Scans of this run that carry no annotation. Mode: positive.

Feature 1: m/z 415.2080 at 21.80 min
119.0423:100 295.0737:29 277.0662:8 126.9720:8 397.2231:6 133.0047:5 270.2446:5

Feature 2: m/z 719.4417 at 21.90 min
488.2365:100 176.1181:44 340.1851:34 432.1740:30 544.2985:29 184.0719:29 219.1723:26 470.2256:22 526.2883:14 267.1202:12 232.1799:10 368.1668:8 237.1101:8 323.1827:7 414.1634:7 322.1744:6 312.1049:6 516.2192:6 460.1555:5 600.3598:5 285.1309:4

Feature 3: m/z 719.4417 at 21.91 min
544.2977:100 534.1747:21 600.3500:20 488.2136:20 516.1899:12 656.3988:10 590.1614:6 478.0950:5

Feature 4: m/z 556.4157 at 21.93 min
297.1339:100 270.2441:16 374.1978:10 539.4290:7 538.3441:6 415.2879:5 241.0428:5 197.0337:5

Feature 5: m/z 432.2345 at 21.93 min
315.2265:100 171.1364:84 273.2190:72 147.0792:65 279.1906:63 172.1398:54 316.2295:43 385.3047:41 233.1494:37 299.1991:36 361.2365:29 245.1483:27 98.9835:27 386.3063:26 341.2810:22 303.2283:20 329.2428:20 349.2676:18 369.2755:13 270.2751:12 330.2468:12 279.1551:11 298.3042:11 331.2207:10 143.0691:10 215.1423:9 362.2555:8 246.1527:7 143.1047:7 414.0750:7 184.0720:6 295.0009:6 176.9883:5 198.8157:5 402.3612:5 344.0150:5

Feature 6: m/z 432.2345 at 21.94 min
273.1683:100 415.2099:58 147.0048:51 414.2735:35 361.2373:23 320.8239:21 369.2456:20 376.3116:17 171.1025:14 315.2655:13 322.9699:13 172.0796:12 385.2954:10 279.1418:10 386.2773:9 329.1463:9 349.3359:9 127.1303:7 362.3181:7 316.2244:6 289.2608:6 397.2982:6 344.0639:5 413.4160:5 387.3306:5 330.2372:5 350.3305:4 318.9233:4 321.8245:4

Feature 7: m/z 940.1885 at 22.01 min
566.1669:100 584.1373:11 923.0726:10 339.9473:7

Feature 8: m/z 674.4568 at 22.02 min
184.0717:100 267.1206:40 251.1262:37 307.1866:28 323.1823:21 165.0533:16 657.8962:14 215.0867:14 415.1721:13 596.9285:10 598.9283:8 221.1146:7 216.0888:5 580.8685:5 597.9245:5 658.9072:5 268.8789:4 552.9963:4

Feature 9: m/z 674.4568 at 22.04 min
545.2523:100 489.1864:35 601.2645:18 656.4141:13 657.4106:11 527.2968:5 583.3915:4

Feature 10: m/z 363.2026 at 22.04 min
363.2024:100 251.0450:85 307.1071:70 327.2271:33

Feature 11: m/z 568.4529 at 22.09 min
568.4574:100 281.1274:35 358.1884:29 550.4424:20 195.0714:16 551.4150:7 225.0671:5 309.1651:4 520.5032:3 386.2436:3 282.1714:3 524.5168:2 340.1202:2 310.2062:2 342.2188:1

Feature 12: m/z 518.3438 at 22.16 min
500.4142:100 262.1826:51 501.3094:41 462.3022:26 483.3254:19 445.2007:17 472.2061:16 461.2926:13 389.1411:12 488.5518:10 459.3329:9 280.2166:9 499.4023:8 443.2416:6 507.7279:6 482.3452:5 486.3101:5 444.2389:4 399.2957:4

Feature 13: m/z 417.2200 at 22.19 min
361.1516:100 389.2293:83 129.0545:28 399.2542:24 347.1372:8 297.1055:8 311.1181:7 375.1745:6 323.1337:4

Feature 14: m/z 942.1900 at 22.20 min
568.1314:100 566.1359:60 567.1530:28 925.0510:24 586.1520:11 339.9749:11 584.1639:8 342.0239:5

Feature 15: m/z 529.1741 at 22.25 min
512.1583:100 473.2798:75 511.5239:34 455.3229:15 339.9756:12 510.4118:9 387.2740:7 155.0745:7 388.2769:5 456.3447:5

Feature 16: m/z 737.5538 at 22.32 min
719.4338:100 720.3869:49 639.5966:44 263.1901:35 677.4766:22 552.5984:21 707.3350:20 681.3672:19 728.6913:16 562.4746:14 495.4644:13 397.1918:12 701.7040:12 184.0601:12 691.5524:12 453.2068:12 471.1957:11 678.4575:9 604.4692:8 702.4916:8 561.4178:8 211.1507:7 729.5790:7 622.5789:6 615.6341:6 357.6851:6 596.5817:6 712.3821:6 597.4974:6 667.1729:6 705.5050:5 692.8781:5 299.0985:5 477.4326:5 695.4809:5 637.5659:5

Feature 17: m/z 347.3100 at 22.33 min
151.0364:100 285.2572:31 133.0397:22 329.2420:19 291.1062:15 89.0546:15 277.1461:10 259.1612:4

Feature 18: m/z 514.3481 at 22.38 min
270.2768:100 399.3189:32 443.3452:28 288.2870:19 271.2802:18 270.2043:16 444.3482:12 400.3227:12 385.1974:9 361.2667:6 145.0483:6 227.1265:6 367.1863:4

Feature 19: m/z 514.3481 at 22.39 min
441.2198:100 497.2937:36 270.2278:25 496.3862:16 443.3398:16 399.2796:9 288.2559:8 385.2436:7 458.2539:7 505.2403:7 444.3392:6 495.4488:5 271.2138:5 469.2840:5 506.0690:4 479.3066:4

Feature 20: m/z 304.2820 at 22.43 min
304.2784:100 256.2379:44 286.2111:40 122.0229:37 258.2033:22 287.1769:20 248.1159:8 249.0726:6 257.2128:5 123.0314:5 285.2361:5 268.2940:4 276.2208:3 135.1353:3 192.9275:3 234.2549:2 118.1199:2 277.1064:2 224.2297:2 258.8540:2

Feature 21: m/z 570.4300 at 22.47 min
552.4240:100 311.1646:85 360.2429:80 553.4068:74 388.2212:50 304.2154:43 361.2796:34 270.2388:32 526.4449:21 359.2241:15 561.8154:14 283.1647:13 514.3612:11 330.1612:10 282.2257:10 358.3556:9 286.1535:9 288.3621:8 534.5638:8 522.4673:7 316.2309:7 332.2038:7 184.0990:7 372.1795:6 312.1235:6 326.2583:6 444.4291:5 285.1460:5 371.1734:5 196.1562:5 527.3804:5 149.0228:5 510.4481:5 535.4811:5 281.1456:4 195.0787:4

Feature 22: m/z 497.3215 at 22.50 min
441.2085:100 479.3383:59 480.3211:13 451.2359:13 381.1857:10 442.2692:10 461.2100:9 478.5785:6 367.2843:6 459.3028:4 184.0124:4

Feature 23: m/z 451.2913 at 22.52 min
415.3145:100 315.2267:30 451.2852:23 351.2031:21 345.2372:18 381.2137:11 281.1257:5 397.3047:4

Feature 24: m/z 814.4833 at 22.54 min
184.0719:100 629.5439:19 207.9969:17 133.0847:8 341.3012:6 95.0850:4

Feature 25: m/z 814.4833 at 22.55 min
629.5587:100 797.5281:47 549.3246:35 796.6263:13 573.3272:6 628.5789:5

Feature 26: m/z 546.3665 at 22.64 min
529.3917:100 528.4419:26 249.0781:15 177.0542:8 511.4677:5

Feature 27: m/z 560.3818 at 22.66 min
543.3757:100 542.3893:62 417.2784:16 343.1799:15 419.3372:15 490.4513:14 504.2417:12 445.4319:10 525.3440:8 446.3452:8 524.4042:7 501.3312:7 397.3085:7 489.4169:7 514.5016:6 531.9686:6 459.3218:5 298.2603:5 515.6851:4 551.8866:4 335.1576:4 291.0472:4

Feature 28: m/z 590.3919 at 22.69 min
573.3921:100 132.0736:39 177.0350:29 572.4207:13 447.2629:5 574.0176:5 560.3746:4 530.3719:4 555.3873:4

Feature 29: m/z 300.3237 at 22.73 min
282.2171:100 244.1964:63 272.3278:19 270.2253:13 283.2651:11 254.2097:8 258.2909:7

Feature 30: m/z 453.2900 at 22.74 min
415.3144:100 453.2881:68 353.1999:55 416.3175:44 315.2266:40 383.2105:32 352.2063:21 345.2368:19 382.2162:15 316.2299:13 283.1223:12 417.3211:10 397.3036:9 369.1215:8 346.2397:8 351.2023:8 327.0755:7 423.2781:6 282.1289:4

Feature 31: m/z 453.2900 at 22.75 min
415.2976:100 383.1815:53 416.3117:43 435.2857:39 353.1553:28 382.1929:23 411.1617:20 397.2114:17 417.2891:16 423.2746:13 434.2891:12 352.1849:11 436.3388:5 384.2117:5 381.2224:5 351.1730:5

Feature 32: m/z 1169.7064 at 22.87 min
1151.7184:100 698.4813:40 860.6074:20 536.4965:19 716.4724:15 878.6913:12 1126.2080:8 454.1653:7 1087.5175:6 1153.2489:5 274.0750:5 1038.5421:4 847.5146:4

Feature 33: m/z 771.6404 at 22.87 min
184.0718:100 195.0016:30 185.0756:15 133.0846:9 433.8398:7 459.2339:7 207.9887:6 436.0555:6 729.0933:6 392.1523:5 697.6499:5 611.4416:5 269.8495:5 369.6658:5 269.8656:5

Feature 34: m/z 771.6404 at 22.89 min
754.5593:100 753.5981:67 184.0099:22 673.5435:20 735.4073:16 630.6375:16 459.2037:14 599.5447:14 433.2657:12 674.5164:12 586.5862:10 680.4686:9 715.4183:9 729.5728:7 408.2430:7 337.2930:7 194.9628:6 364.3499:6 741.2050:6 736.4349:6 755.4135:6 339.3582:5 698.4042:5 712.5718:5 727.5107:5 711.3881:4 461.4030:4 577.6045:4 603.6411:4

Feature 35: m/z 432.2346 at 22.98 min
171.1365:100 172.1401:76 98.9835:49 315.2258:32 361.2698:24 233.1469:23 376.2097:23 362.0184:20 345.2204:20 385.3093:19 316.2282:17 253.1639:15 226.7995:14 360.8403:13 270.2767:13 342.2279:13 251.1077:13 208.9552:13 411.4753:12 187.2109:12 245.9066:12 314.1181:11 155.8411:10

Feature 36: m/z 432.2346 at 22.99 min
415.2129:100 414.3136:51 171.1252:31 172.1060:25 376.2819:25 386.2834:23 361.2771:16 344.0087:16 329.3567:11 385.3957:11 317.2563:11 413.4932:10 375.1930:10 315.2142:9 299.2600:8 343.0814:7 281.2255:7 330.2951:7 349.3052:7 358.2552:6 362.2755:6 320.9417:6 227.0096:5 243.1024:5 316.3372:5 288.3294:4 397.3252:4 142.9947:4 424.0944:4

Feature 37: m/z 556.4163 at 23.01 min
297.1356:100 556.4114:13 270.2433:12 538.3685:8 539.3615:5

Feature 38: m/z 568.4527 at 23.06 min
358.1974:100 568.4502:75 281.1359:35 195.0769:20 550.4023:12

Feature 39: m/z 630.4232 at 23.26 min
459.2669:100 403.1983:47 613.4510:36 172.0903:32 347.1607:9 574.3939:9 155.0455:6 612.8092:5 459.8936:4 557.3599:4

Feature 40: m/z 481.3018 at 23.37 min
381.1895:100 425.2610:33 463.3196:24 445.2986:21 451.2938:14 435.3499:4 462.5472:4

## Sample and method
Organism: Homo sapiens
MS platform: LTQ Orbitrap Velos
Preparation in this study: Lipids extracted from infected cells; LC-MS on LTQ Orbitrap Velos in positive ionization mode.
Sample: method: lipidomics, positive ionization, LTQ Orbitrap Velos; treatment: icSARS-CoV infection; dose: MOI 5; time: 24 h post-infection; material: cells; strain: 2B4
Project: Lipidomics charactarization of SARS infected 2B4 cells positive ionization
